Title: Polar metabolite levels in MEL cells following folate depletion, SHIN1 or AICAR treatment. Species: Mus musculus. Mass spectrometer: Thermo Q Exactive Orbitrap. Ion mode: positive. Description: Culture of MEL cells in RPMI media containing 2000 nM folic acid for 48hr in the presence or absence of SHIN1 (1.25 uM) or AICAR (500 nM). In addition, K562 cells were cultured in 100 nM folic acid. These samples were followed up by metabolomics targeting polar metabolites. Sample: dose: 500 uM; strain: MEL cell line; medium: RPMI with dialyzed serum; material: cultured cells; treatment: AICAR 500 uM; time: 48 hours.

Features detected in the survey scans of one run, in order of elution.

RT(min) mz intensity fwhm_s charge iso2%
3.80 812.672 4.2e5 24 - -
3.80 221.085 4.1e5 24 - -
3.80 348.065 4.0e5 14 1 -
3.80 302.135 2.6e5 28 - -
3.80 315.082 3.2e5 30 - -
3.82 364.088 2.0e6 20 1 -
3.82 417.065 4.1e5 7 - -
3.82 337.132 3.2e5 10 1 -
3.82 177.087 3.0e5 44 - -
3.82 257.113 2.4e5 10 - -
3.85 125.071 2.2e6 14 - -
3.85 241.093 1.4e6 11 - -
3.85 159.077 7.6e5 20 - -
3.85 144.982 6.4e5 30 - -
3.85 234.134 5.1e5 33 - -
3.85 121.040 3.5e5 17 - -
3.85 116.071 3.5e5 14 - -
3.85 216.051 3.2e5 17 - -
3.85 785.653 3.2e5 34 - -
3.85 361.105 2.8e5 4 - -
3.85 233.077 2.6e5 6 - -
3.85 312.110 2.6e5 11 - -
3.85 409.153 2.4e5 10 - -
3.85 271.075 4.0e5 17 - -
3.87 168.066 2.4e6 11 - -
3.87 244.101 1.5e6 19 - -
3.87 186.076 1.2e6 17 - -
3.87 375.121 1.1e6 11 - -
3.87 150.055 9.7e5 11 - -
3.87 241.082 9.1e5 16 - -
3.87 303.083 9.0e5 19 - -
3.87 280.103 8.4e5 50 1 -
3.87 412.109 6.4e5 16 - -
3.87 200.103 5.8e5 26 - -
3.87 151.080 5.4e5 23 - -
3.87 184.072 5.2e5 24 - -
3.87 342.140 5.2e5 11 1 -
3.87 744.591 5.0e5 29 1 -
3.87 200.056 5.0e5 36 - -
3.87 775.640 4.4e5 33 - -
3.87 229.155 4.3e5 17 - -
3.87 129.066 3.8e5 13 - -
3.87 237.048 2.9e5 14 - -
3.87 721.594 2.8e5 27 - -
3.87 203.055 2.7e5 9 - -
3.87 217.167 2.7e5 14 - -
3.87 329.116 2.5e5 9 - -
3.87 200.075 2.4e5 16 - -
3.89 131.034 2.0e6 9 - -
3.89 150.113 1.6e6 14 - -
3.89 174.076 1.1e6 14 - -
3.89 220.045 5.8e5 27 - -
3.89 782.568 5.1e5 41 1 -
3.89 789.620 5.0e5 31 - -
3.89 202.082 4.5e5 13 - -
3.89 225.087 4.5e5 30 - -
3.89 814.633 4.2e5 26 - -
3.89 799.669 3.7e5 27 - -
3.89 113.023 3.6e5 9 - -
3.89 318.130 3.5e5 16 - -
3.89 243.061 3.3e5 21 - -
3.89 785.588 3.1e5 40 - -
3.89 704.522 2.9e5 27 - -
3.92 321.056 2.1e6 13 1 -
3.92 203.067 1.7e6 19 - -
3.92 228.062 1.4e6 31 - -
3.92 218.080 1.1e6 14 - -
3.92 145.061 6.5e5 17 - -
3.92 441.144 5.7e5 10 - -
3.92 320.060 5.2e5 13 - -
3.92 313.103 4.4e5 10 - -
3.92 173.056 3.9e5 27 - -
3.92 773.625 3.8e5 23 - -
3.92 186.040 3.6e5 11 - -
3.92 178.071 3.3e5 27 - -
3.92 209.103 3.3e5 14 - -
3.92 229.119 2.6e5 17 - -
3.92 353.108 2.5e5 14 - -
3.92 258.061 2.5e5 4 - -
3.92 376.124 2.5e5 7 - -
3.94 215.067 1.5e6 29 - -
3.94 170.093 8.3e5 17 - -
3.94 338.125 4.7e5 20 - -
3.94 187.035 4.1e5 19 - -
3.94 72.044 3.5e5 6 - -
3.94 169.097 3.3e5 36 - -
3.94 394.146 3.1e5 14 - -
3.94 251.096 2.7e5 8 - -
3.95 404.147 1.2e6 12 - -
3.97 172.080 6.6e5 20 - -
3.97 272.096 4.5e5 18 - -
3.97 250.111 4.4e5 14 - -
3.97 403.151 4.2e5 11 - -
3.97 375.103 3.2e5 16 1 -
3.97 311.117 3.1e5 17 - -
3.99 153.066 1.1e6 20 - -
3.99 197.056 8.9e5 17 - -
3.99 230.066 5.3e5 20 - -
3.99 279.159 4.5e5 23 - -
3.99 128.107 3.8e5 27 - -
3.99 116.034 3.6e5 13 - -
3.99 146.981 3.4e5 19 - -
3.99 730.539 2.8e5 13 - -
3.99 770.605 2.4e5 17 - -
3.99 236.113 2.4e5 11 - -
4.01 250.092 2.2e6 33 - -
4.01 256.093 9.8e5 29 - -
4.01 189.087 9.8e5 26 - -
4.01 158.191 9.1e5 24 - -
4.01 289.103 6.2e5 31 - -
4.01 291.082 4.2e5 17 - -
4.01 808.585 3.7e5 29 - -
4.01 266.103 3.3e5 15 - -
4.01 354.121 3.3e5 4 - -
4.01 255.038 3.1e5 11 - -
4.01 198.088 3.1e5 16 - -
4.01 241.155 3.0e5 13 - -
4.01 332.096 2.8e5 17 - -
4.01 810.600 2.7e5 7 - -
4.01 788.672 2.6e5 6 - -
4.01 277.119 2.5e5 21 - -
4.04 180.150 5.0e5 6 - -
4.04 74.060 2.7e5 20 - -
4.06 162.040 8.3e5 37 - -
4.06 282.118 5.2e5 23 - -
4.06 292.103 4.0e5 20 - -
4.06 180.100 3.7e5 4 - -
4.06 362.038 3.2e5 17 - -
4.06 229.098 3.1e5 20 - -
4.06 246.061 3.0e5 19 - -
4.06 194.085 2.9e5 16 - -
4.06 266.025 2.9e5 16 - -
4.08 180.079 2.1e6 11 - -
4.08 180.095 1.9e6 7 - -
4.08 114.092 1.2e6 24 - -
4.08 207.088 8.0e5 17 - -
4.08 72.044 5.2e5 9 - -
4.08 202.035 3.3e5 24 - -
4.08 205.087 3.3e5 29 - -
4.08 272.076 2.7e5 31 - -
4.08 132.102 2.4e5 24 - -
4.11 158.101 2.0e6 23 - -
4.11 229.082 1.7e6 56 - -
4.11 213.087 1.7e6 24 - -
4.11 367.152 1.2e6 19 - -
4.11 219.114 1.2e6 21 - -
4.11 115.050 8.8e5 13 - -
4.11 343.114 6.9e5 23 1 -
4.11 180.023 5.8e5 26 - -
4.11 231.061 5.0e5 27 - -
4.11 330.082 4.5e5 46 - -
4.11 180.066 3.1e5 11 - -
4.11 256.129 2.4e5 26 - -
4.13 274.103 1.5e6 17 1 -
4.13 203.103 1.3e6 20 - -
4.13 283.064 7.0e5 29 - -
4.13 172.061 5.9e5 64 - -
4.13 328.124 2.7e5 27 - -
4.13 198.088 2.4e5 11 - -
4.16 227.103 9.5e5 24 - -
4.16 95.024 8.5e5 14 - -
4.16 190.071 7.4e5 89 - -
4.16 113.035 5.6e5 13 - -
4.16 366.156 3.1e5 17 - -
4.16 179.093 2.7e5 11 - -
4.16 124.087 2.6e5 14 - -
4.16 274.091 3.5e5 19 - -
4.18 185.101 2.1e6 16 - -
4.18 171.040 1.6e6 36 - -
4.18 206.083 1.3e6 30 - -
4.18 181.084 1.2e6 36 - -
4.18 87.052 1.2e6 14 - -
4.18 234.061 7.4e5 48 - -
4.18 258.109 6.6e5 29 1 -
4.18 255.061 4.0e5 14 - -
4.18 227.066 3.8e5 31 - -
4.18 139.087 3.6e5 39 - -
4.18 409.127 3.2e5 19 - -
4.18 391.175 2.5e5 19 - -
4.20 81.045 1.9e6 13 - -
4.20 123.040 2.7e5 41 - -
4.23 180.095 2.2e6 11 - -
4.23 181.071 1.4e6 16 - -
4.23 472.110 9.2e5 13 1 -
4.23 149.045 8.4e5 14 - -
4.23 340.135 6.1e5 12 1 -
4.23 198.098 5.0e5 14 - -
4.23 180.073 4.5e5 19 - -
4.23 344.067 3.7e5 50 - -
4.23 88.039 3.6e5 31 - -
4.23 390.118 3.2e5 13 - -
4.23 204.056 2.7e5 11 - -
4.25 367.140 1.1e6 13 - -
4.25 226.119 9.5e5 29 - -
4.25 276.072 6.7e5 19 1 -
4.25 224.094 4.0e5 13 - -
4.25 471.113 3.8e5 13 - -
4.25 242.066 3.1e5 10 - -
4.25 285.045 2.7e5 13 - -
4.25 163.080 2.6e5 34 - -
4.28 163.060 1.0e6 16 - -
4.28 548.200 5.9e5 10 1 -
4.28 490.121 5.8e5 10 - -
4.28 391.102 5.3e5 9 1 -
4.28 369.121 2.6e5 7 - -
4.28 267.034 2.4e5 6 - -
4.28 258.080 2.4e5 18 - -
4.28 385.151 4.7e5 11 - -
4.30 386.147 1.9e6 11 1 -
4.30 340.105 3.5e5 16 1 -
4.30 180.101 3.0e5 9 - -
4.30 221.085 2.7e5 14 - -
4.30 84.044 2.5e5 27 - -
4.32 331.131 2.1e6 11 1 -
4.32 216.098 2.1e6 30 1 -
4.32 287.088 8.5e5 22 1 -
4.32 301.075 8.4e5 14 - -
4.32 314.092 7.9e5 19 1 -
4.32 330.135 5.2e5 9 - -
4.32 143.128 3.9e5 10 - -
4.32 136.077 3.7e5 103 - -
4.32 489.124 3.6e5 9 - -
4.32 286.080 2.8e5 10 - -
4.32 213.051 2.7e5 43 - -
4.33 307.026 5.2e5 16 - -
4.35 143.087 1.6e6 17 - -
4.35 257.077 1.6e6 49 - -
4.35 143.075 1.4e6 10 - -
4.35 91.717 2.8e5 34 - -
4.35 147.077 2.7e5 9 - -
4.37 112.039 9.8e5 20 - -
4.37 428.121 5.5e5 17 1 -
4.37 330.147 3.6e5 9 - -
4.37 236.113 3.5e5 21 - -
4.37 124.051 3.3e5 13 - -
4.37 265.119 2.8e5 7 - -
4.37 221.059 2.8e5 16 - -
4.37 405.132 2.7e5 30 - -
4.39 144.079 2.0e6 16 - -
4.39 107.061 1.7e6 10 - -
4.39 177.051 7.0e5 13 - -
4.39 303.072 4.0e5 17 - -
4.39 532.188 3.0e5 15 - -
4.39 146.165 2.7e5 47 - -
4.39 279.059 2.6e5 18 - -
4.42 180.079 1.7e6 11 - -
4.42 180.095 1.4e6 21 - -
4.42 348.093 1.1e6 45 - -
4.42 298.056 7.9e5 21 - -
4.42 307.114 7.4e5 60 - -
4.42 154.061 3.8e5 14 - -
4.42 687.216 2.7e5 17 - -
4.42 285.061 2.7e5 48 - -
4.44 143.128 4.6e5 9 - -
4.46 143.088 1.7e6 13 - -
4.46 107.061 1.4e6 7 - -
4.46 180.080 1.1e6 10 - -
4.46 159.040 6.6e5 16 - -
4.46 293.098 2.7e5 31 - -
4.46 124.087 2.7e5 11 - -
4.49 139.050 1.0e6 21 - -
4.49 239.064 8.3e5 17 - -
4.49 333.141 3.5e5 7 - -
4.49 180.074 2.8e5 7 - -
4.49 143.094 2.6e5 13 - -
4.51 143.077 1.1e6 10 - -
4.51 375.090 9.6e5 17 - -
4.51 156.066 5.2e5 17 - -
4.51 243.079 4.1e5 18 - -
4.51 112.087 3.8e5 30 - -
4.51 217.118 3.7e5 23 - -
4.51 143.129 2.7e5 6 - -
4.51 142.050 2.5e5 7 - -
4.54 142.117 1.3e6 17 - -
4.54 321.056 9.3e5 10 1 -
4.54 184.108 8.7e5 24 - -
4.54 293.134 6.0e5 24 - -
4.54 218.079 5.0e5 20 - -
4.54 291.071 4.7e5 18 - -
4.54 181.061 4.1e5 21 - -
4.54 117.082 4.1e5 24 - -
4.54 253.082 3.8e5 37 - -
4.54 290.124 3.8e5 18 - -
4.54 206.077 3.2e5 10 - -
4.54 133.077 2.9e5 13 - -
4.54 320.060 2.9e5 20 - -
4.54 91.717 2.5e5 11 - -
4.56 189.051 5.6e5 13 - -
4.56 236.077 4.3e5 64 - -
4.56 288.071 2.8e5 60 - -
4.56 263.084 4.2e5 14 - -
4.58 169.061 1.6e6 20 - -
4.58 155.082 1.4e6 21 - -
4.58 218.139 1.0e6 21 - -
4.58 373.105 8.4e5 17 - -
4.58 121.040 5.5e5 17 - -
4.58 313.053 4.4e5 11 - -
4.58 356.119 3.9e5 43 - -
4.58 349.001 3.5e5 36 - -
4.58 191.103 3.1e5 13 - -
4.58 812.672 2.9e5 7 - -
4.58 142.111 2.8e5 18 - -
4.58 808.584 2.7e5 24 - -
4.58 270.060 2.5e5 17 - -
4.61 300.069 6.1e5 23 - -
4.61 114.066 4.5e5 13 - -
4.61 489.048 4.5e5 10 - -
4.61 322.094 3.8e5 27 - -
4.61 448.109 3.1e5 13 - -
4.61 329.098 3.1e5 51 - -
4.61 292.103 2.6e5 33 - -
4.63 320.189 3.4e5 26 1 38
4.63 371.059 3.2e5 20 - -
4.63 210.134 2.6e5 6 - -
4.65 186.076 1.3e6 16 - -
4.65 235.093 1.1e6 21 - -
4.65 208.082 1.1e6 48 - -
4.65 403.116 6.3e5 10 1 -
4.65 441.135 5.0e5 17 - -
4.65 134.027 4.6e5 13 - -
4.65 361.075 4.3e5 24 - -
4.65 394.098 3.9e5 50 - -
4.65 359.089 3.7e5 14 - -
4.65 162.998 3.7e5 46 - -
4.65 271.056 3.6e5 18 - -
4.65 294.082 3.4e5 21 - -
4.65 158.081 2.7e5 13 - -
4.65 130.159 2.5e5 9 - -
4.66 447.106 1.9e6 13 - -
4.66 409.114 7.3e5 17 - -
4.68 246.030 1.6e6 21 - -
4.68 185.056 1.6e6 31 - -
4.68 242.077 1.5e6 21 - -
4.68 306.082 1.1e6 15 1 32
4.68 366.103 1.1e6 17 - -
4.68 491.025 1.0e6 16 1 13
4.68 115.039 9.2e5 20 - -
4.68 171.029 7.9e5 16 - -
4.68 476.054 7.9e5 17 - -
4.68 128.034 7.9e5 18 - -
4.68 264.072 7.3e5 53 - -
4.68 396.095 6.7e5 16 - -
4.68 296.098 6.1e5 44 1 -
4.68 201.040 5.4e5 23 - -
4.68 446.109 5.1e5 11 - -
4.68 291.119 5.0e5 45 - -
4.68 202.108 5.0e5 27 - -
4.68 266.068 4.8e5 18 - -
4.68 386.038 4.4e5 10 - -
4.68 446.091 4.1e5 13 - -
4.68 334.124 3.8e5 23 - -
4.68 632.149 3.5e5 14 - -
4.68 200.103 3.5e5 28 - -
4.68 175.072 3.3e5 59 - -
4.68 206.102 3.2e5 18 - -
4.68 177.040 3.1e5 18 - -
4.68 498.127 3.0e5 17 - -
4.68 445.127 2.8e5 11 - -
4.68 227.066 2.4e5 23 - -
4.68 387.034 1.5e6 11 1 -
4.68 317.098 5.6e5 31 1 -
4.68 406.098 3.3e5 27 - -
4.70 381.083 1.8e6 12 - -
4.70 273.072 1.2e6 14 - -
4.70 474.055 1.1e6 18 - -
4.70 472.100 8.5e5 13 1 -
4.70 242.100 8.1e5 37 - -
4.70 424.109 6.2e5 17 - -
4.70 331.066 6.0e5 23 1 -
4.70 409.016 4.5e5 11 - -
4.70 212.056 4.2e5 17 - -
4.70 323.082 4.0e5 18 1 -
4.70 490.028 3.4e5 10 - -
4.70 285.072 3.0e5 48 - -
4.70 117.063 2.9e5 51 - -
4.70 338.080 2.6e5 16 - -
4.70 315.052 2.6e5 7 - -
4.70 451.145 2.5e5 10 - -
4.73 193.084 5.7e5 17 - -
4.73 172.116 3.0e5 23 - -
4.75 344.045 2.4e6 31 1 2
4.75 261.001 2.1e6 20 1 -
4.75 337.077 1.4e6 26 - -
4.75 359.059 1.1e6 37 - -
4.75 354.120 1.1e6 27 1 -
4.75 370.098 1.0e6 17 - -
4.75 450.142 9.6e5 15 - -
4.75 206.038 9.1e5 14 - -
4.75 343.049 5.6e5 31 - -
4.75 299.088 5.0e5 21 - -
4.75 309.127 4.1e5 30 - -
4.75 556.132 4.1e5 14 - -
4.75 145.061 3.6e5 21 - -
4.75 156.077 3.5e5 26 - -
4.75 472.123 3.4e5 17 - -
4.75 574.068 3.3e5 18 - -
4.75 282.983 3.2e5 28 - -
4.75 286.104 3.1e5 44 - -
4.75 237.087 2.6e5 10 - -
4.75 449.145 2.5e5 16 - -
